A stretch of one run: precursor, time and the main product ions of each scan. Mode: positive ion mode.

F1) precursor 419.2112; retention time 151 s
Mass	I %
98.0557	5
103.0501	3
110.0650	5
120.0757	51
121.0784	9
129.0971	6
136.0712	3
169.0900	3
169.1270	100
170.0524	3
170.1296	9
174.1216	4
175.1007	22
176.1058	3
189.1311	3
197.1201	54
198.1240	8
211.1353	3
217.1243	44
218.1277	7
245.1179	37
246.1188	5
272.1490	64
273.1517	8
274.1543	3
344.1809	4
345.1891	3
419.2110	7

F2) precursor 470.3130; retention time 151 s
Mass	I %
102.0495	43
104.0516	21
110.0654	21
120.0754	43
127.0798	45
129.0978	100
130.0434	27
133.0565	28
136.0700	72
141.0582	21
143.1111	23
155.0759	39
155.1110	21
157.1250	23
169.0910	28
171.1089	30
173.1245	20
186.1178	23
187.1376	31
201.0784	31
215.1300	22
226.1093	23
226.1451	24
240.1260	35
248.1516	21
260.1508	22
272.1104	27
443.6784	21

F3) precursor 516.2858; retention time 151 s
Mass	I %
127.0812	7
129.0959	22
130.0443	42
132.0758	7
136.0680	7
143.1102	10
147.0701	35
155.0719	11
159.1019	8
172.1073	7
173.1215	100
174.1246	7
187.0997	8
198.1154	9
201.1145	46
202.1164	8
214.1097	7
216.1268	18
229.1099	9
246.1357	16
254.1387	11
255.1401	8
300.1780	8
315.1513	8
355.1809	8
356.1751	9
473.2525	9
499.2983	9

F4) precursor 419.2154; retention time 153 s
Mass	I %
120.0771	42
127.0827	19
129.0977	20
130.0831	16
147.1088	27
155.0764	87
156.0807	9
157.1282	10
159.0703	12
169.1278	77
175.1017	16
187.0665	14
197.1226	35
199.1747	43
200.1311	9
217.1270	31
218.1424	39
245.1206	21
256.1214	16
272.1523	49
284.1148	100
285.1172	16
300.1439	11
307.6681	14
308.1721	12
331.2227	12
369.2011	10
397.1937	20

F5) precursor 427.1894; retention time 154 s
Mass	I %
110.0675	100
113.0688	17
120.0762	38
121.0804	17
127.0872	18
129.0978	49
130.0818	16
134.0928	17
169.1268	17
171.1073	20
172.1135	19
173.1223	38
174.0509	18
175.1134	48
178.1273	26
183.1452	35
197.1251	17
199.1011	18
201.1166	17
217.1271	16
219.1268	24
223.1476	18
225.1200	17
233.1301	16
242.1415	26
244.1264	21
251.1379	29
316.1800	27

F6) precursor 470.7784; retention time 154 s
Mass	I %
129.0978	100
130.0997	9
131.1135	22
141.0968	23
143.1135	19
158.0881	9
166.0813	7
168.0712	14
169.0912	31
171.1070	16
186.0812	16
186.1181	7
203.1323	11
208.0897	12
212.1318	15
225.1165	11
226.1461	7
230.1422	60
242.1406	12
254.1415	11
272.1523	7
282.1359	7
299.1607	12
300.1807	43
301.1828	6
405.2322	8
405.7338	5
428.2688	10

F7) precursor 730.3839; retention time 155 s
Mass	I %
102.0493	31
129.0970	40
130.0438	31
141.1019	31
169.0914	73
181.0896	45
183.1433	85
197.1222	30
199.0973	41
200.1025	46
211.1344	63
213.0819	41
241.0735	73
252.1293	33
270.1358	34
282.1711	95
298.1255	43
324.1075	39
339.1884	32
342.1168	100
343.1170	33
360.1208	36
413.1520	54
431.1631	34
452.2617	29
462.2493	30
471.3100	54
499.2814	47

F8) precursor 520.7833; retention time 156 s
Mass	I %
127.0819	100
129.0972	12
147.1067	15
155.0756	77
169.1274	54
187.1002	8
189.0801	16
197.1214	35
199.1743	7
215.1299	11
217.0742	35
230.1396	10
248.1516	29
252.1246	9
266.1393	11
284.1498	27
285.1513	8
298.1284	13
316.1377	9
330.1521	29
361.2301	10
385.1932	7
395.1779	16
413.1862	48
414.1874	7
429.2177	8
474.3109	7
498.2707	9

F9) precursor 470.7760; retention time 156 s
Mass	I %
120.0767	13
129.0972	100
130.1010	14
131.1123	64
136.0707	12
141.0977	28
143.1113	20
155.0786	16
166.0825	21
168.0703	19
169.0891	48
171.1073	17
183.1412	12
186.0811	26
187.0988	33
201.1145	14
203.1326	19
208.0875	15
212.1317	14
215.1317	14
218.1043	11
225.1139	13
230.1414	94
231.1438	11
242.1393	34
244.1570	17
254.1463	13
300.1795	36

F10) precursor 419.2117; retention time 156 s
Mass	I %
98.0556	10
110.0645	11
116.0674	11
120.0753	39
129.0979	27
136.0695	12
143.0772	15
150.0536	10
159.1061	21
161.0847	20
169.1272	100
171.0717	16
172.0768	12
173.1239	18
175.1102	27
187.0987	11
197.1205	27
198.1168	10
201.1154	14
215.1313	20
217.1244	41
243.1258	15
245.1202	19
260.1877	15
271.1667	10
272.1504	39
285.1129	13
419.2091	11

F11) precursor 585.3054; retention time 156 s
Mass	I %
120.0743	14
129.0970	48
143.1128	12
167.0400	12
169.0909	36
169.1295	10
171.1078	10
185.0483	27
186.0795	21
195.0343	11
201.1119	10
202.0761	28
211.1003	12
212.0564	10
213.0411	11
230.0687	100
230.1399	48
231.0686	13
242.1430	10
272.1488	14
280.1192	10
282.1342	11
298.1281	30
299.1635	14
300.1776	37
301.1801	13
343.1492	11
428.2677	20

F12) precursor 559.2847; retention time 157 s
Mass	I %
101.0668	29
110.0658	27
120.0768	41
129.0968	69
143.1131	23
147.1049	20
159.0861	27
175.1121	26
183.1431	27
186.1178	19
197.1216	35
201.1154	100
202.1165	27
209.0456	19
215.1290	24
226.1125	34
226.1472	30
227.0925	23
229.1091	22
229.1430	37
246.1383	19
258.1353	25
277.1078	22
284.1472	19
313.1525	30
315.1536	25
357.1627	28
376.1858	22

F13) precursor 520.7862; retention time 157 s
Mass	I %
127.0823	100
129.0984	33
136.0709	13
147.1078	18
155.0769	70
169.0931	12
169.1284	79
170.1307	12
173.1234	12
197.1251	32
201.1147	17
215.1326	14
217.0758	28
226.1113	14
228.1282	13
248.1525	50
252.1242	14
266.1429	12
284.1529	32
330.1574	39
361.2310	14
367.1858	12
385.1921	15
395.1818	15
413.1896	49
414.1880	18
474.3123	16
498.2735	13

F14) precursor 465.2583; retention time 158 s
Mass	I %
101.0671	41
120.0760	52
129.0988	100
130.0619	23
136.0721	42
141.0969	31
158.0864	37
159.0861	63
169.1291	48
170.0564	24
171.1078	21
173.1235	22
175.1166	22
187.1020	22
187.1395	35
197.1208	49
201.1169	52
212.0944	27
215.1318	55
229.1137	21
271.1665	22
275.0958	22
283.1301	31
300.1902	24
345.2088	20
387.2619	24
446.2581	26
458.2932	27

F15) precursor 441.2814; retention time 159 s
Mass	I %
129.0980	16
130.0843	11
131.1139	23
143.1138	36
147.1091	37
155.0771	23
166.0827	12
171.1080	57
172.1037	24
182.0873	22
183.0711	12
185.1595	8
199.1741	11
200.0977	34
225.1169	10
226.1494	20
239.1688	8
242.1426	26
244.1592	100
245.1612	16
281.1520	22
282.1389	18
284.1886	29
299.1624	39
300.1657	9
313.1779	15
357.2387	14
395.2195	11

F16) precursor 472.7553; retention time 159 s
Mass	I %
101.0678	12
120.0775	18
131.1130	8
143.1137	29
158.0878	16
169.1286	53
171.1074	11
172.1035	8
175.1142	29
186.0868	10
197.1227	23
215.1083	17
217.1268	11
230.1223	12
231.1060	26
232.1338	24
242.1432	32
245.1208	10
248.1314	20
254.1437	8
259.1680	9
314.1737	9
331.1978	12
368.2173	9
410.2379	9
411.2235	20
428.2485	100
429.2505	25

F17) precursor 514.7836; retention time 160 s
Mass	I %
104.0502	31
110.0696	28
126.0530	19
129.0978	53
136.0730	22
143.1148	29
157.1283	22
169.1291	100
173.1236	39
181.0757	18
183.1414	18
187.1375	21
201.1188	40
203.1355	18
213.1533	30
217.1300	82
225.1207	22
226.1480	21
229.1067	22
237.1187	21
242.1428	29
245.1123	18
252.1297	19
279.1517	18
300.1349	20
341.1692	34
356.1476	18
357.1648	35

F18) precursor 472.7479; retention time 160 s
Mass	I %
101.0657	20
120.0755	20
129.0600	12
131.1124	10
143.1116	29
158.0850	17
169.1254	70
170.1291	12
172.0998	13
175.1108	47
186.0838	10
197.1198	27
203.1077	11
215.1039	28
217.1229	11
230.1181	16
231.1023	35
232.1297	28
242.1383	34
245.1167	17
248.1278	17
271.1654	12
276.1218	10
314.1684	12
331.1942	20
411.2155	28
428.2407	100
429.2443	24

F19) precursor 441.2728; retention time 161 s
Mass	I %
110.0665	48
127.0813	24
129.0969	83
130.0789	65
141.0958	25
143.0764	27
147.1063	54
155.0754	82
159.0682	35
166.0767	25
171.1033	47
172.0641	43
172.0999	39
173.1207	29
182.0834	35
199.1698	81
201.1122	24
209.0924	46
215.1267	25
217.0714	26
231.1132	48
244.1541	100
254.1418	42
268.1584	35
284.1105	33
290.1472	25
299.1530	56
313.1790	24

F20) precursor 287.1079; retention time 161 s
Mass	I %
109.0579	5
122.9525	3
130.0568	3
154.0610	4
167.0666	4
179.0630	5
180.0728	36
181.0734	3
183.0587	4
186.0285	6
197.9497	3
198.0293	100
199.0356	70
200.0381	14
201.0325	7
212.0436	38
213.0502	49
214.0527	7
216.0388	23
217.0459	6
223.0362	6
226.0577	7
238.0578	8
239.0640	29
240.0663	7
256.0655	10
266.1615	3
287.1059	20

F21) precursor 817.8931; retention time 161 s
Mass	I %
136.0680	14
169.0893	11
183.1402	23
195.0688	12
201.1134	10
211.1358	28
213.0761	19
223.0990	16
241.0713	22
258.1335	11
259.0811	18
270.1384	17
282.1664	28
284.1122	10
294.1674	10
316.1011	11
342.1138	100
343.1154	23
360.1229	34
383.2097	16
413.1466	45
431.1568	27
444.2247	35
480.2590	12
528.2075	13
602.8134	18
612.3016	60
613.3087	20

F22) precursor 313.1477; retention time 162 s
Mass	I %
55.9373	7
91.0488	7
96.0801	8
103.0502	19
104.0581	7
111.0774	7
116.1573	7
120.0749	100
121.0774	20
127.0742	7
129.0300	7
133.0602	16
139.0246	7
143.1112	9
153.9722	6
158.0023	6
168.8630	7
181.0778	34
183.0532	26
186.0045	7
199.1181	7
203.1266	11
207.9813	8
209.1078	6
213.0728	6
237.9959	6
251.1205	11
313.1478	17

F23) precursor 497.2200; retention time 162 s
Mass	I %
104.0493	8
105.0651	4
120.0752	41
121.0781	4
129.0965	12
132.0723	9
136.0680	6
158.0897	8
200.0947	7
201.0739	4
201.1133	10
203.1061	5
206.0917	51
207.0956	6
212.0967	6
213.0798	4
219.1268	17
233.1537	23
234.0863	4
251.1110	100
252.1136	14
253.1079	7
261.1483	5
279.1046	40
280.1045	9
324.1652	4
392.1824	5
413.2354	4

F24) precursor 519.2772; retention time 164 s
Mass	I %
129.0956	91
130.0425	100
131.0465	19
136.0668	21
147.0685	79
167.0700	20
169.1259	18
183.1018	22
186.1116	18
187.0988	28
187.1344	28
197.0713	21
199.1688	19
201.0749	23
201.1129	22
208.1021	27
215.1284	30
218.1022	28
226.1073	45
228.1239	26
231.0871	55
243.1318	22
259.0774	22
285.1669	19
294.1643	18
299.1944	19
321.1737	20
339.1888	23

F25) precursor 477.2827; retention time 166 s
Mass	I %
127.0804	9
129.0963	26
130.0804	6
147.1067	10
155.0746	39
156.0053	5
186.1160	8
187.0624	8
187.1355	6
197.1203	5
199.1713	100
200.1746	11
215.1304	6
218.1398	18
226.1081	12
227.1650	33
228.1677	8
243.1284	6
256.1185	16
284.1109	76
285.1125	14
300.1429	13
307.6635	9
331.2176	7
369.1955	13
397.1890	23
398.1908	8
468.2214	10

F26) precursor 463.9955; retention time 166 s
Mass	I %
120.0742	12
127.0807	49
129.0963	100
143.1102	21
144.1132	11
155.0734	46
155.1113	10
157.0924	19
158.0854	10
169.0901	19
169.1250	86
171.1056	19
175.1109	29
189.0793	38
197.1186	44
198.1202	16
212.1287	12
215.1297	15
216.1250	19
217.0719	60
228.1246	20
230.1393	14
242.1381	10
266.1378	12
284.1470	22
298.1274	15
330.1499	31
413.1831	21

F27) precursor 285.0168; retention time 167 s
Mass	I %
92.0473	12
93.0512	1
108.0425	100
109.0449	4
130.0140	11
132.0108	4
156.0086	63
157.0107	5
158.0053	2
184.0698	1
219.0395	1

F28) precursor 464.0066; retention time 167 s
Mass	I %
120.0781	18
127.0837	49
129.0993	100
155.0770	36
158.0888	13
169.0900	15
169.1296	65
170.1335	22
171.1092	15
175.1157	24
181.1288	12
187.1055	17
189.0829	24
197.1274	21
199.0987	13
215.1329	25
217.0785	38
226.1122	14
230.1064	15
230.1450	13
242.1456	12
254.1375	13
266.1410	13
284.1568	14
330.1618	13
331.1623	17
413.1931	21
415.2149	17

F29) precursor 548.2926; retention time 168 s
Mass	I %
120.0744	27
129.0975	57
155.0749	33
159.0855	23
167.0765	25
169.0566	28
184.1029	26
189.1164	44
200.1348	32
212.0968	100
214.1118	49
226.1074	24
238.0732	26
242.1417	29
243.1025	73
280.1566	35
296.1628	32
297.1472	73
299.1628	31
314.1716	24
324.1558	42
325.1389	36
325.1759	42
342.1671	60
342.2061	28
390.2003	27
437.2335	26
455.2458	41

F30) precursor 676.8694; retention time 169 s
Mass	I %
102.0506	25
110.0694	21
120.0790	19
127.0841	100
129.1006	42
155.0773	91
156.0814	20
169.1281	34
171.1062	24
185.0857	23
186.1193	26
201.1196	28
211.1345	20
213.0821	22
217.0726	26
229.1082	19
252.1267	39
255.1186	19
284.1502	31
302.1712	22
305.1447	19
330.1634	22
343.1653	36
344.1580	20
357.1455	22
382.2049	21
396.1691	22
526.2673	23

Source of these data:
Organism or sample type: Homo sapiens
Mass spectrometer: maXis
Preparation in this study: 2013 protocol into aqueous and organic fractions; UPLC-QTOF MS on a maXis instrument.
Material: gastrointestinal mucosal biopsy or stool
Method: organic extract, maXis
Data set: Human dataset
Keywords: Human, Gastrointestinal tract
Repository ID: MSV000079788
